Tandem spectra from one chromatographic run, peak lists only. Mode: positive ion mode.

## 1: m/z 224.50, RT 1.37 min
strong (>30%): 203.054 80.948 90.977 82.945
medium (5-30%): 204.059 191.043 96.922 158.965 98.919 219.028 205.060
weak (<5%): 219.085 104.994 140.068 120.003 205.161 177.061 202.068 164.922 150.015 134.019 143.030

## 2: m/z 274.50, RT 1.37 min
strong (>30%): 80.946 203.051 221.018 82.943
medium (5-30%): 216.920 90.975 96.920 206.893 104.991 140.066 104.106 208.889 218.920 191.039 140.900 196.863 165.011 225.033 149.022 204.055 138.904 198.860

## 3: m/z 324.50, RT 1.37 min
strong (>30%): 80.946 203.051 216.922 140.067 280.091 82.943 206.892 191.039 218.919
medium (5-30%): 96.919 208.890 90.975 221.018 196.864 198.861 256.819 301.140 158.963 140.901 138.905 204.056 254.822

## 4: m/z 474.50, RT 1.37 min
strong (>30%): 216.922 256.820 206.893 218.920 226.951 191.039
medium (5-30%): 254.822 80.946 208.891 196.864 198.861 232.897 258.817 266.850 264.852 158.962 280.092 392.795 96.920 467.102 90.975 222.868

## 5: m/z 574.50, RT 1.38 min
strong (>30%): 216.922 206.892 256.819 218.919 226.951 254.823 191.039
medium (5-30%): 208.890 264.851 392.794 198.861 258.817 266.849 382.766 390.796 232.895 440.728 400.826 196.864 450.753 384.763 460.785

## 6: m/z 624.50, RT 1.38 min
strong (>30%): 216.923 256.821 254.824 226.952 206.894 258.818 232.897 382.766 191.040 218.920 392.796
medium (5-30%): 266.850 264.852 198.862 384.762 390.799 372.737 508.712 432.694 430.697 510.712 380.770

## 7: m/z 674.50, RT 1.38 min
strong (>30%): 216.923 226.951 203.053 256.822 191.041 254.824 218.920
medium (5-30%): 232.896 392.797 206.895 382.769 400.829 402.825 266.850 430.699 390.800 432.696 528.768 490.654 556.639 258.818 208.892

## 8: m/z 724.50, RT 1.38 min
strong (>30%): 216.922 226.951 203.052 191.039 232.896
medium (5-30%): 392.795 382.765 256.820 218.919 712.675 702.648 206.892 576.702 219.027 402.821 254.823 400.825 518.739 578.697 704.646 264.852 720.688

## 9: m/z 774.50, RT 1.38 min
strong (>30%): 216.923 226.952 770.633 752.573 762.605 772.636 760.610 644.688 764.598 203.052 232.897 392.800 256.823 754.573 750.575 191.041 766.565 664.527 548.610 382.768 634.658 218.921

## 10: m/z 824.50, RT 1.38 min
strong (>30%): 216.924 820.557 810.535 802.497 812.530 806.475 226.953 814.513 816.521 822.565 818.561 804.493 800.503 782.439 808.531 232.898 780.450 694.625 752.570 191.041 702.646 760.603

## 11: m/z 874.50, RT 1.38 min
strong (>30%): 216.921 798.469 808.517 226.950 800.503 802.502 810.533 792.467 812.523 806.488 782.440 814.513 794.469 816.482 820.566 822.545 856.609 232.895 788.468 852.598 804.490 684.580

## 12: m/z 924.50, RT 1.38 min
strong (>30%): 800.503 798.487 802.499 796.450 216.924 790.481 814.521 804.497 810.534 904.545 906.572 792.476 782.445 794.471 912.550 902.555 784.441 914.572 788.468 806.494 226.953 818.530

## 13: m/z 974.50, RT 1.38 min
strong (>30%): 782.443 794.452 958.513 780.446 954.539 784.430 790.474 952.520 792.471 956.523 216.922 796.439 800.503 966.528 788.465 226.951 964.553 818.516 802.485 960.519 804.459 806.468

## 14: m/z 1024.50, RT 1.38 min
strong (>30%): 1008.452 1022.487 1004.463 782.445 1016.485 1012.479 1014.498 1002.453 1006.471 780.445 1010.457 1018.477 1020.466 798.461 784.436 796.434 810.529 216.923 818.506 786.444 808.517 794.459

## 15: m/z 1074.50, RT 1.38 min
strong (>30%): 1064.429 1066.427 1052.393 1062.431 1060.415 1068.415 1054.391 1072.463 1058.399 810.532 808.485 1070.439 1056.389 802.502 800.502 806.476 804.485 794.450 812.526 798.495 782.440 790.472

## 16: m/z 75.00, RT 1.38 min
strong (>30%): 59.060
medium (5-30%): 61.040 60.063 58.065
weak (<5%): 53.002

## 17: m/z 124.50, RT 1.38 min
strong (>30%): 118.087 58.066 80.948 59.073 104.108
medium (5-30%): 60.081 82.945 96.078 84.045 119.089 90.977 64.017
weak (<5%): 56.050 105.110 83.022 84.080 70.066 61.040

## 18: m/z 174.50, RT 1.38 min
strong (>30%): 80.947 118.085 70.064 82.943 90.976
medium (5-30%): 156.041 110.069 116.069 130.093 60.054 84.080 85.027 96.920 160.097 59.067 170.091 138.906 140.066 163.058 151.046 145.049 95.060

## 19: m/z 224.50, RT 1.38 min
strong (>30%): 203.051 80.946 90.976 82.944
medium (5-30%): 204.055 191.040 96.921 158.963 205.058 219.026 98.918 104.991
weak (<5%): 120.002 202.065 140.066 164.027 219.084 104.105 148.933 140.903 150.009 164.921

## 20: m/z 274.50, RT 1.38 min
strong (>30%): 80.946 203.051 82.944
medium (5-30%): 221.018 90.975 216.922 96.920 140.067 104.991 206.893 204.055 208.890 225.034 138.905 191.038 165.012 149.022 218.920 196.864 158.963 198.861 140.902

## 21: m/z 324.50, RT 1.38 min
strong (>30%): 80.947 203.053 216.923 82.944 140.069 191.042
medium (5-30%): 206.894 218.920 90.976 208.891 280.092 198.862 96.921 196.865 301.142 140.903 158.964 256.822 221.019 138.906 204.057 254.821

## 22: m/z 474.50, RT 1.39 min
strong (>30%): 216.922 256.820 218.919 206.893 226.950 191.039 80.946
medium (5-30%): 196.864 254.822 198.861 208.890 232.896 96.920 258.817 266.848 158.963 264.852 467.100 280.092 82.944 222.868 400.828

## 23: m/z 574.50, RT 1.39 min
strong (>30%): 216.921 256.820 206.893 254.823 191.039 226.950 218.919
medium (5-30%): 208.891 392.793 264.852 258.817 266.848 196.865 198.862 232.896 390.798 382.764 440.725 400.825 450.752 384.763 380.768

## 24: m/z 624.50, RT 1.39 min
strong (>30%): 216.921 256.819 254.822 203.052 226.950 191.039 206.892 232.895 218.919 258.816 382.766 392.794
medium (5-30%): 266.849 264.850 390.797 208.889 508.708 384.762 198.861 432.692 380.768 440.723

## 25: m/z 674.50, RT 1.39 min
strong (>30%): 216.922 203.052 226.951 256.820 191.039 254.823 232.896
medium (5-30%): 206.892 218.920 382.765 258.816 264.851 219.027 400.826 392.794 402.821 410.857 432.693 266.850 374.732 654.715 440.723

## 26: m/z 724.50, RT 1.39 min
strong (>30%): 216.923 226.951 203.052 232.897 392.795
medium (5-30%): 712.673 704.646 191.039 702.642 256.820 382.766 219.026 576.698 206.893 218.919 706.629 254.822 400.826 578.698 394.788 586.730 714.673

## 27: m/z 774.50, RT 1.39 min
strong (>30%): 216.924 203.054 226.953 770.632 762.613 752.572 772.637 764.597 754.573 392.797 760.611 191.042 644.689 232.899 382.771 634.664
medium (5-30%): 390.801 636.657 664.532 430.701 432.694 490.654

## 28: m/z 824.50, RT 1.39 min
strong (>30%): 216.925 802.502 820.566 810.535 808.539 226.954 816.504 804.495 812.531 800.510 782.451 818.554 822.558 203.054 814.526 806.470 780.454 762.608 191.042 634.662 382.770 636.656

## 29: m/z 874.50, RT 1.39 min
strong (>30%): 216.924 798.473 226.951 792.472 800.503 796.453 802.504 810.530 808.513 812.515 782.441 203.052 804.498 780.448 852.619 806.482 794.469 854.595 820.568 191.040 784.445 814.518

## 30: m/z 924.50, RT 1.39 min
strong (>30%): 802.502 906.581 216.924 812.521 910.597 796.455 792.477 794.470 800.506 790.477 806.472 786.445 782.447 804.499 810.536 914.584 788.464 908.608 814.516 902.565 904.548 226.953

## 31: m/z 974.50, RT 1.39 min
strong (>30%): 782.447 784.436 958.517 956.525 964.554 790.468 792.471 966.543 780.449 796.435 954.529 960.505 786.442 794.461 828.551 788.468 216.924 970.526 226.952 952.505 968.546 804.472

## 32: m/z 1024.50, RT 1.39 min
strong (>30%): 1006.459 1016.489 1002.453 1014.486 1004.465 1022.514 782.445 1018.461 780.444 784.444 1010.449 1020.452 818.499 812.529 798.429 1012.503 786.450 216.923 810.536 788.456 1008.440 802.493

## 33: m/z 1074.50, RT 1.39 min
strong (>30%): 1072.443 1066.416 802.499 1054.389 1064.422 1068.408 1056.416 1052.434 1062.435 812.525 800.511 804.479 806.471 1060.415 792.460 790.474 1058.385 1070.447 810.533 808.521 782.436 796.457

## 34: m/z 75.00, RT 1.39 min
strong (>30%): 59.060
medium (5-30%): 61.040 60.063
weak (<5%): 58.882 58.066 53.003

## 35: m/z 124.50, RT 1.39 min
strong (>30%): 118.087 58.065 59.073 80.948
medium (5-30%): 104.107 60.081 82.945 119.089 96.078 84.045 90.976 64.016 56.050 83.022
weak (<5%): 84.082 70.066 105.112 57.889 120.087

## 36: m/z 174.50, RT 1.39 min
strong (>30%): 118.086 80.947 70.065 82.944 90.976
medium (5-30%): 59.065 160.097 130.090 84.080 110.070 116.069 119.086 156.042 58.065 140.067 138.904 151.048 158.093 60.056 95.060 96.921 85.028

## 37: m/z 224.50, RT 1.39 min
strong (>30%): 203.053 80.947 90.976 82.944
medium (5-30%): 204.057 191.042 96.920 158.964 98.918 104.990 205.057
weak (<5%): 140.067 120.004 160.097 150.013 164.030 205.160 219.028 140.904 138.906 177.062 149.024

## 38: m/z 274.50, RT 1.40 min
strong (>30%): 80.948 203.054 82.945
medium (5-30%): 216.925 221.021 140.070 90.977 206.896 96.923 204.058 104.993 208.893 225.036 138.907 165.015 218.922 191.042 149.025 135.004 198.865 196.868 140.905

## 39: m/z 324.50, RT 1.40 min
strong (>30%): 203.054 80.948 216.925 191.042 82.945 206.896
medium (5-30%): 140.068 218.923 90.977 208.893 96.922 198.864 196.867 138.907 280.094 256.825 301.143 204.056 158.965 254.827 221.019 140.904

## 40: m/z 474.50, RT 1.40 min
strong (>30%): 216.923 256.822 218.920 206.895 191.042 226.952 80.948 254.824
medium (5-30%): 196.866 198.863 208.891 232.897 258.817 266.850 158.964 96.922 264.853 467.105 82.946 392.796 90.978 280.092

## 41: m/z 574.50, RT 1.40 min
strong (>30%): 216.925 256.824 206.896 191.042 218.922 226.954 208.892 254.827
medium (5-30%): 382.771 392.801 258.820 198.863 264.857 266.852 196.867 232.900 390.801 450.758 440.728 384.769 442.729 372.740

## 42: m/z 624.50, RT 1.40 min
strong (>30%): 216.922 256.820 254.823 226.953 191.039 206.893 218.921 258.816 232.898 382.769 392.797 266.849 264.852
medium (5-30%): 390.797 508.716 198.861 372.737 432.696 430.696 500.681 203.053 208.890

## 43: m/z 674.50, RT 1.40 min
strong (>30%): 216.923 191.041 226.953 203.054 256.824 232.897 218.922
medium (5-30%): 254.825 392.797 206.896 490.651 264.853 400.829 372.740 402.823 432.696 430.697 382.770 266.852 390.800 488.655 258.820

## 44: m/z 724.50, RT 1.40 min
strong (>30%): 216.926 203.055 226.954 191.042 232.900 702.650 392.801 219.029
medium (5-30%): 256.824 714.674 704.646 578.700 218.923 382.770 712.673 402.831 586.739 722.709 400.833 266.852 254.826 576.702

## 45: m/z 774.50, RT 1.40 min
strong (>30%): 216.924 203.054 226.953 762.604 752.578 770.638 760.609 764.596 772.637 664.536 191.042 490.655 754.571 256.824 722.490 768.623 606.576 666.529 488.659 758.577 430.699 218.921

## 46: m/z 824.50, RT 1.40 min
strong (>30%): 216.924 808.531 810.531 203.054 804.480 802.505 782.446 820.564 806.488 226.952 814.516 812.532 816.515 780.450 822.557 191.042 800.505 818.561 626.628 382.768 392.796 232.898

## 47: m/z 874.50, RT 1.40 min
strong (>30%): 216.925 802.498 808.543 782.441 226.952 810.539 798.492 780.443 800.507 794.471 796.446 820.565 812.530 203.054 784.444 792.479 804.503 191.041 790.483 806.486 684.580 856.592

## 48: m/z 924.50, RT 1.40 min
strong (>30%): 802.495 794.464 798.470 800.504 790.481 808.516 796.444 216.925 806.474 912.567 784.438 792.471 810.538 904.557 782.446 908.602 804.500 788.457 780.450 203.054 812.530 914.566

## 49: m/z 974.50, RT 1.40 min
strong (>30%): 782.447 956.550 790.476 794.462 800.483 784.444 780.448 958.537 792.477 954.547 788.466 966.556 796.432 216.925 820.521 786.449 816.500 226.954 952.523 802.491 962.519 203.054

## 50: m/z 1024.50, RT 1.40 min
strong (>30%): 782.448 780.450 1006.467 1004.473 1014.489 1002.450 1016.490 1008.449 784.442 796.434 788.463 1018.470 1020.482 790.487 820.548 786.444 794.457 792.479 808.504 810.536 798.420 216.925

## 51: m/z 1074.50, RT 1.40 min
strong (>30%): 1062.417 1064.421 1068.421 1054.398 1072.450 1058.386 1066.409 1052.389 1070.429 1060.415 800.491 792.478 802.497 1065.464 1056.381 782.446 810.526 790.471 780.444 1053.484 804.498 808.442

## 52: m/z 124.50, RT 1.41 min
strong (>30%): 58.064 118.085 59.071
medium (5-30%): 80.947 104.107 60.080 119.089 82.945 84.043 96.077 83.020 90.976
weak (<5%): 84.081 56.049 64.015 61.040 70.065

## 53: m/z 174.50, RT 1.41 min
strong (>30%): 118.086 80.948 70.065
medium (5-30%): 82.944 84.081 90.976 130.088 160.096 110.070 143.118 85.028 116.071 59.062 58.065 119.088 151.047 156.041 140.068 60.056 95.061
weak (<5%): 163.058 162.111

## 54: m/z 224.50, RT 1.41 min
strong (>30%): 203.054 80.948 204.058 90.977
medium (5-30%): 82.946 191.042 96.923 158.966 104.994 205.058 98.920
weak (<5%): 219.029 160.099 104.108 164.032 120.005 177.062 205.160 148.937 140.070 150.017 143.035

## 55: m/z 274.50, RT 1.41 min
strong (>30%): 203.054 80.948 82.945
medium (5-30%): 216.925 204.058 90.977 140.070 104.993 221.020 96.923 206.896 225.037 191.042 149.025 165.014 208.892 138.907 158.965 198.863 218.922 135.004 140.904

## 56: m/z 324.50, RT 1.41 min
strong (>30%): 203.054 80.948 216.924 191.042 82.945 206.896
medium (5-30%): 218.922 90.978 208.892 196.866 96.922 198.864 140.069 280.093 138.908 256.823 301.145 204.056 158.965 140.905 221.021 254.825

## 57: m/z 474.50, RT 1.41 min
strong (>30%): 216.923 256.821 218.920 206.894 191.041 254.824 80.948 226.952 196.865 198.862
medium (5-30%): 208.891 232.897 258.818 96.922 158.964 266.851 82.945 90.977 264.851 314.779 392.794 280.093

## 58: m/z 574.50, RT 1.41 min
strong (>30%): 216.924 256.822 206.895 191.042 254.826
medium (5-30%): 218.920 208.892 264.855 258.820 226.954 382.769 196.866 198.863 392.796 266.851 390.800 232.898 450.755 440.728 80.948 380.771 374.736

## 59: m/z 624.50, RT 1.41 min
strong (>30%): 216.925 256.823 254.827 191.043 226.955 203.054 392.800 258.820 218.923 206.896 382.770 232.900
medium (5-30%): 266.852 372.741 430.700 432.698 198.863 264.854 384.767 196.867 374.738 208.893

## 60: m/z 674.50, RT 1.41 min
strong (>30%): 216.924 191.042 226.954 256.823 254.826 203.054 218.921
medium (5-30%): 206.896 232.898 382.769 400.828 390.802 258.819 490.657 392.798 372.740 264.854 432.697 402.827 654.717 266.852 548.610

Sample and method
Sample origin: Homo sapiens
Mass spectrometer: TripleTOF 5600+
Sample: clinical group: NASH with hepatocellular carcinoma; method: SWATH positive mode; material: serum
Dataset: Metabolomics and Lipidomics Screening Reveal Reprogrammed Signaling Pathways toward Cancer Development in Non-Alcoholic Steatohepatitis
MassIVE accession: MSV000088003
